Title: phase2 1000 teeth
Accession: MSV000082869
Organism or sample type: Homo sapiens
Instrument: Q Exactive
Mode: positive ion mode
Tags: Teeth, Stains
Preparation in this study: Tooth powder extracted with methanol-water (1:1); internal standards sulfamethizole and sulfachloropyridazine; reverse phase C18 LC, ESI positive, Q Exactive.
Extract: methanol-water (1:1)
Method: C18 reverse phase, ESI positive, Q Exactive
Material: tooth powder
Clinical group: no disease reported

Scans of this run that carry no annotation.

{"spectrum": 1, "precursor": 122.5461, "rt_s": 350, "mz_array": [79.017,88.023,95.048], "intensity_array": [1.000,0.517,0.055]}

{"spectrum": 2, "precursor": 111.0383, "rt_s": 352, "mz_array": [88.004,94.028,97.009,83.060,101.121,83.969], "intensity_array": [1.000,0.697,0.525,0.390,0.074,0.066]}

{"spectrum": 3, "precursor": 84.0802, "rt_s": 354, "mz_array": [84.044,84.080,84.055,84.063], "intensity_array": [1.000,0.546,0.171,0.131]}

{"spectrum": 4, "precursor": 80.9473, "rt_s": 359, "mz_array": [80.947,79.054], "intensity_array": [1.000,0.077]}

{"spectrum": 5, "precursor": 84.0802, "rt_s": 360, "mz_array": [84.044,84.080,84.055], "intensity_array": [1.000,0.559,0.138]}

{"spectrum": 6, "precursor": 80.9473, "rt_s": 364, "mz_array": [80.947,79.054], "intensity_array": [1.000,0.075]}

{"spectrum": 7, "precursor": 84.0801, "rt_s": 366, "mz_array": [84.044,84.080,84.055,84.063], "intensity_array": [1.000,0.718,0.185,0.135]}

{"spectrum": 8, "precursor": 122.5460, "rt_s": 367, "mz_array": [79.017,88.022,95.048,97.027,105.069], "intensity_array": [1.000,0.484,0.150,0.046,0.036]}

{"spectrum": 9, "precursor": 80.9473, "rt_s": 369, "mz_array": [80.947,79.054], "intensity_array": [1.000,0.053]}

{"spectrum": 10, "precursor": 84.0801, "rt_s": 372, "mz_array": [84.044,84.080,84.055,84.063], "intensity_array": [1.000,0.756,0.213,0.155]}

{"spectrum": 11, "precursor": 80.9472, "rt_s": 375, "mz_array": [80.947,79.054,76.086], "intensity_array": [1.000,0.059,0.043]}

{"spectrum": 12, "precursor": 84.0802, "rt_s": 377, "mz_array": [84.044,84.080,84.055,84.063], "intensity_array": [1.000,0.866,0.283,0.161]}

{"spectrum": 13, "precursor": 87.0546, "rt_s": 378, "mz_array": [87.055,79.634,83.492], "intensity_array": [1.000,0.034,0.033]}

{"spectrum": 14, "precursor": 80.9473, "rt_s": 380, "mz_array": [81.044,80.947,81.052,81.070], "intensity_array": [1.000,0.911,0.277,0.049]}

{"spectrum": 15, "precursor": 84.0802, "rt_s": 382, "mz_array": [84.080,84.044,84.055,84.063], "intensity_array": [1.000,0.974,0.338,0.194]}

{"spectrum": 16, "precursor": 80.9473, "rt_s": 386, "mz_array": [80.947,79.054], "intensity_array": [1.000,0.045]}

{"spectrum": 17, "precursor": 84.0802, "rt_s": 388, "mz_array": [84.080,84.044,84.055,84.063], "intensity_array": [1.000,0.976,0.384,0.196]}

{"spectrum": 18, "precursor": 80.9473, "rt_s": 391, "mz_array": [81.044,80.947,81.052], "intensity_array": [1.000,0.847,0.180]}

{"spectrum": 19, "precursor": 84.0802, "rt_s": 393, "mz_array": [84.080,84.044,84.055,84.063], "intensity_array": [1.000,0.838,0.375,0.248]}

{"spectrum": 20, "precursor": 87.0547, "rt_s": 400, "mz_array": [87.055,78.875], "intensity_array": [1.000,0.023]}

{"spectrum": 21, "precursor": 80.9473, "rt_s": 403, "mz_array": [80.947,79.054], "intensity_array": [1.000,0.056]}

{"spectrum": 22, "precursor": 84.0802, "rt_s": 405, "mz_array": [84.080,84.044,84.063,84.055,83.965], "intensity_array": [1.000,0.495,0.277,0.274,0.031]}

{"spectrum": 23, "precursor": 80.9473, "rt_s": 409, "mz_array": [80.947,81.044,81.052,81.070], "intensity_array": [1.000,0.663,0.110,0.038]}

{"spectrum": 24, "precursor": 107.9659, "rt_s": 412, "mz_array": [80.049,83.945], "intensity_array": [1.000,0.897]}

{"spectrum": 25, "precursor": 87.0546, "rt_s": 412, "mz_array": [87.055,87.091,87.099,86.927], "intensity_array": [1.000,0.112,0.077,0.020]}

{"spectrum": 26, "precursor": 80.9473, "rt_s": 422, "mz_array": [80.947,81.044,81.052], "intensity_array": [1.000,0.705,0.211]}

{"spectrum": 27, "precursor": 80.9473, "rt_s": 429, "mz_array": [80.947,81.044,81.052], "intensity_array": [1.000,0.691,0.112]}

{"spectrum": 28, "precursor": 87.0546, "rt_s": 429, "mz_array": [87.055,87.091,87.099], "intensity_array": [1.000,0.112,0.034]}

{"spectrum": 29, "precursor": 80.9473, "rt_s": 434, "mz_array": [80.947,79.406], "intensity_array": [1.000,0.037]}

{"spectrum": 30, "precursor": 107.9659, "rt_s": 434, "mz_array": [81.044,105.113], "intensity_array": [1.000,0.641]}

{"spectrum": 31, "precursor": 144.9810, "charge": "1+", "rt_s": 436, "mz_array": [121.965,144.981,103.955], "intensity_array": [1.000,0.104,0.104]}

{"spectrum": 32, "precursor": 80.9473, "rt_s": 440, "mz_array": [80.947,81.044,81.052], "intensity_array": [1.000,0.719,0.212]}

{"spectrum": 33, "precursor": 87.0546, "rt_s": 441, "mz_array": [87.055,85.300], "intensity_array": [1.000,0.027]}

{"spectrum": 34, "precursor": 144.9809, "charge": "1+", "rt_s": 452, "mz_array": [121.965,103.955,144.981], "intensity_array": [1.000,0.109,0.101]}

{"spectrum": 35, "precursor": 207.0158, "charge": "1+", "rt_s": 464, "mz_array": [115.963,133.974,184.000,165.990,156.990,116.971], "intensity_array": [1.000,0.415,0.171,0.095,0.077,0.057]}

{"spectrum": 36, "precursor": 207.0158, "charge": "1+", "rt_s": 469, "mz_array": [115.963,133.974,184.000,156.990,165.990,116.971,207.016], "intensity_array": [1.000,0.385,0.168,0.102,0.069,0.046,0.040]}

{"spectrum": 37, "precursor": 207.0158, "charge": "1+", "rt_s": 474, "mz_array": [115.963,133.974,184.000,156.990,165.990,116.971], "intensity_array": [1.000,0.443,0.195,0.107,0.075,0.048]}

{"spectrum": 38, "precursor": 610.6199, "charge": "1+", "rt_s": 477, "mz_array": [282.277,310.308,565.563,309.324,281.292,299.303,327.334], "intensity_array": [1.000,0.979,0.351,0.333,0.332,0.211,0.190]}

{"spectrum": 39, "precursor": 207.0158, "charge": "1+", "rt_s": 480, "mz_array": [115.963,133.974,184.000,156.990,116.971,165.990], "intensity_array": [1.000,0.465,0.134,0.117,0.077,0.067]}

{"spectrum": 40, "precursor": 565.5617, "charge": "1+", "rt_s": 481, "mz_array": [282.277,310.307,309.323,281.293,299.303,327.334,565.563], "intensity_array": [1.000,0.979,0.311,0.301,0.219,0.206,0.140]}

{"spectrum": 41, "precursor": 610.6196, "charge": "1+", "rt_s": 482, "mz_array": [310.308,282.277,565.562,281.293,309.324,299.303,327.334], "intensity_array": [1.000,0.977,0.432,0.329,0.324,0.222,0.206]}

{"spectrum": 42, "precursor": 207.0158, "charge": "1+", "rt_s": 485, "mz_array": [115.963,133.974,184.000,156.990,165.990,116.971], "intensity_array": [1.000,0.398,0.170,0.140,0.092,0.076]}

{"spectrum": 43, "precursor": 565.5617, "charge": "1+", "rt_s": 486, "mz_array": [282.277,310.307,309.323,281.292,327.334,299.303,565.562], "intensity_array": [1.000,0.954,0.320,0.294,0.196,0.194,0.134]}

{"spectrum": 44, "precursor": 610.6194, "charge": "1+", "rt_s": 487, "mz_array": [310.308,282.277,565.562,281.293,309.324,299.303,327.334], "intensity_array": [1.000,0.997,0.431,0.374,0.355,0.248,0.241]}

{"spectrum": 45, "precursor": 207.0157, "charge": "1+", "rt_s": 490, "mz_array": [115.963,133.974,184.000,156.990,165.990,116.971], "intensity_array": [1.000,0.465,0.168,0.112,0.057,0.032]}

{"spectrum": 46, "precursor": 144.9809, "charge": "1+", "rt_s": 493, "mz_array": [121.965,144.981,103.955,100.111], "intensity_array": [1.000,0.111,0.102,0.033]}

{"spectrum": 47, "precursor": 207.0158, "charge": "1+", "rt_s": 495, "mz_array": [115.963,133.974,184.000,156.989,165.989], "intensity_array": [1.000,0.451,0.118,0.096,0.079]}

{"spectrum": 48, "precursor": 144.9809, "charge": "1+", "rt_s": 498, "mz_array": [121.965,144.981,103.955], "intensity_array": [1.000,0.115,0.101]}

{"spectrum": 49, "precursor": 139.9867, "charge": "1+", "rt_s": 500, "mz_array": [116.971,139.987,98.961], "intensity_array": [1.000,0.109,0.065]}

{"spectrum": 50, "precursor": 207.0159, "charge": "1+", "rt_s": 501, "mz_array": [115.963,133.974,184.000,156.989,165.989,116.971], "intensity_array": [1.000,0.418,0.130,0.129,0.102,0.056]}

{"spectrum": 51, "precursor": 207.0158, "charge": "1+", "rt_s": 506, "mz_array": [115.963,133.974,184.000,156.989,165.990,116.971], "intensity_array": [1.000,0.439,0.168,0.104,0.103,0.057]}

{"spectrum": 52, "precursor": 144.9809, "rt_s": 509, "mz_array": [121.965,144.981,103.955], "intensity_array": [1.000,0.114,0.112]}

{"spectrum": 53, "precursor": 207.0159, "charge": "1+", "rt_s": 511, "mz_array": [115.963,133.974,184.000,156.990,165.990], "intensity_array": [1.000,0.503,0.140,0.105,0.103]}

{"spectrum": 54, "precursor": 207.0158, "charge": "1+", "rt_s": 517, "mz_array": [115.963,133.974,184.000,156.989,165.990,116.971], "intensity_array": [1.000,0.505,0.165,0.141,0.100,0.033]}

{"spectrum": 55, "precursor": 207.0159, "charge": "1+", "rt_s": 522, "mz_array": [115.963,133.974,184.000,156.989,116.971,165.989], "intensity_array": [1.000,0.467,0.145,0.127,0.094,0.069]}

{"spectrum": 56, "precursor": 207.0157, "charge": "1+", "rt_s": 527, "mz_array": [115.963,133.974,184.000,156.990,165.990,116.971], "intensity_array": [1.000,0.458,0.167,0.122,0.098,0.042]}

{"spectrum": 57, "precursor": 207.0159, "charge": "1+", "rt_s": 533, "mz_array": [115.963,133.974,184.000,156.990,165.989,207.016], "intensity_array": [1.000,0.446,0.191,0.127,0.079,0.033]}

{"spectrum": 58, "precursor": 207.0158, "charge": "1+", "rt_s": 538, "mz_array": [115.963,133.974,184.000,156.990,165.990], "intensity_array": [1.000,0.444,0.201,0.122,0.087]}

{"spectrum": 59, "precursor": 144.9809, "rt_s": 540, "mz_array": [121.965,144.981,103.955], "intensity_array": [1.000,0.117,0.102]}

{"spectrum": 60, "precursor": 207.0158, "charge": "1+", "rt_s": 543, "mz_array": [115.963,133.974,184.000,156.989,165.990], "intensity_array": [1.000,0.388,0.148,0.103,0.071]}
